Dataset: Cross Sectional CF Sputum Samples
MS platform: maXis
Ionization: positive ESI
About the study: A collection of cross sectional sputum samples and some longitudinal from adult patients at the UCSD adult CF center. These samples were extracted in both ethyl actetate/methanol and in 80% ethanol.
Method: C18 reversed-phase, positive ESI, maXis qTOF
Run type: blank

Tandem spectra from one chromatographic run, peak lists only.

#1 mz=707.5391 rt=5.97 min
m/z        int
=====================
56.982     122
86.098     149
96.921     103
106.950    137
129.103    128
147.999    146
184.075    999
185.081    155
186.072    140
186.235    101
198.139    103
209.004    103
244.864    140
295.147    101
314.162    101
359.935    117
437.192    261
438.513    149
450.711    135
461.063    103
479.892    133
518.790    101
544.767    108
549.803    130
553.955    101
559.175    128
627.420    140
636.165    103

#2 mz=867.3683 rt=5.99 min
m/z        int
=====================
101.070    101
106.968    132
172.035    116
211.127    114
215.129    161
217.099    94
300.257    99
307.866    101
309.032    125
317.037    103
319.967    137
392.115    125
437.185    92
438.200    164
453.165    999
453.241    114
454.175    535
515.123    99
571.462    134
597.014    101
611.291    123
634.005    99
698.973    119
735.912    105
753.074    119
754.526    128
770.174    125
787.935    141

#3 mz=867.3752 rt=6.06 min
m/z        int
=====================
134.999    34
162.888    29
276.041    27
364.244    33
366.916    31
373.099    28
383.788    31
396.866    39
409.089    33
434.862    29
437.196    33
438.187    32
444.671    32
453.168    999
454.173    414
455.170    132
456.155    36
456.192    39
457.225    31
465.333    45
498.947    32
539.592    30
558.348    37
599.884    34
630.826    36
635.298    36
686.261    30
732.989    35

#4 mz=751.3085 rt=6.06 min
m/z        int
=====================
135.114    70
158.912    93
162.056    63
184.071    79
206.066    114
222.872    82
223.903    65
266.101    70
275.114    67
312.980    63
337.101    107
338.104    79
361.268    197
382.418    67
388.166    62
389.326    89
415.211    89
419.944    83
437.191    999
437.294    63
437.332    63
438.191    504
439.192    66
527.082    87
541.806    72
552.034    73
571.487    80
620.013    67

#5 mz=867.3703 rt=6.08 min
m/z        int
=====================
98.951     56
118.954    65
149.021    60
152.141    64
162.049    67
171.996    66
172.038    56
237.777    67
270.831    58
304.950    56
397.960    67
408.988    72
414.879    57
438.205    57
453.167    999
453.223    102
454.161    461
454.263    59
455.164    158
455.228    61
456.169    177
604.537    60
606.637    57
629.029    66
746.641    68
756.964    66
825.001    71
855.436    71

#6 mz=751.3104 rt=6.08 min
m/z        int
=====================
86.094     112
122.966    98
137.076    82
146.981    119
168.038    96
260.954    121
270.981    101
273.921    87
291.986    112
310.859    75
325.224    80
337.100    78
339.780    83
356.207    78
398.785    128
402.980    114
423.270    96
437.053    101
437.190    999
438.191    394
440.881    117
457.837    80
484.874    76
495.153    87
559.786    98
569.071    85
581.779    82
706.843    101

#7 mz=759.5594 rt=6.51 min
m/z        int
=====================
105.948    73
184.074    999
185.079    93
186.083    115
291.283    82
314.998    96
358.842    87
363.974    86
429.875    80
445.227    122
463.905    105
474.844    84
487.016    79
506.859    80
546.195    94
548.841    80
562.860    77
570.251    93
573.441    103
577.523    80
584.264    80
630.919    93
664.310    79
697.451    75
726.489    87
726.858    98
756.531    94
759.554    140

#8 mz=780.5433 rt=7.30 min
m/z        int
=====================
95.082     139
114.015    151
121.097    163
146.983    343
147.989    125
151.120    132
166.088    125
167.006    142
167.152    146
184.074    999
222.834    168
256.818    142
283.164    170
304.894    135
315.005    127
318.969    125
367.117    122
390.287    135
412.792    168
414.919    130
500.071    127
500.262    135
549.472    135
577.533    209
598.496    146
601.482    144
723.690    149
766.120    142

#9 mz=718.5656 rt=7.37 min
m/z        int
=====================
95.090     183
101.059    146
124.996    98
135.001    135
140.062    139
146.987    130
173.019    144
184.074    999
185.075    207
284.849    115
305.944    132
315.185    149
329.868    101
333.035    118
339.297    118
342.880    127
386.800    113
391.030    127
392.829    101
428.081    130
433.118    156
441.240    122
447.761    98
541.134    106
546.461    108
571.463    118
577.519    156
680.300    132

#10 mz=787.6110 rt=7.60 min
m/z        int
=====================
121.095    65
140.069    85
146.980    323
153.870    102
184.074    999
184.109    65
185.077    112
186.073    65
203.191    82
223.071    92
239.229    67
250.914    72
265.275    67
303.878    69
338.883    68
341.303    69
364.741    70
389.310    70
514.930    73
524.392    67
580.049    80
603.524    86
605.554    120
609.696    72
669.427    69
722.504    78
728.509    86
785.573    80

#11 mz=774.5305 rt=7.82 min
m/z        int
=====================
56.919     118
85.097     152
112.899    157
127.006    121
132.992    118
136.072    134
138.053    130
140.064    137
184.075    999
185.077    287
186.079    116
195.173    121
246.940    123
249.176    141
260.046    159
305.325    121
306.946    116
340.300    121
390.277    141
490.897    114
559.752    114
571.477    116
575.518    114
584.183    123
587.541    114
695.472    141
729.444    116
754.542    118

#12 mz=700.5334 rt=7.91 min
m/z        int
=====================
119.087    93
124.998    127
125.105    65
140.074    72
146.988    75
166.886    71
175.148    74
183.198    80
184.074    999
185.078    140
231.281    82
263.236    72
281.274    67
313.269    71
337.273    86
339.285    132
339.337    85
340.298    100
358.199    72
362.933    82
364.265    91
378.727    75
419.268    72
482.928    89
514.745    80
561.518    162
598.483    91
602.517    86
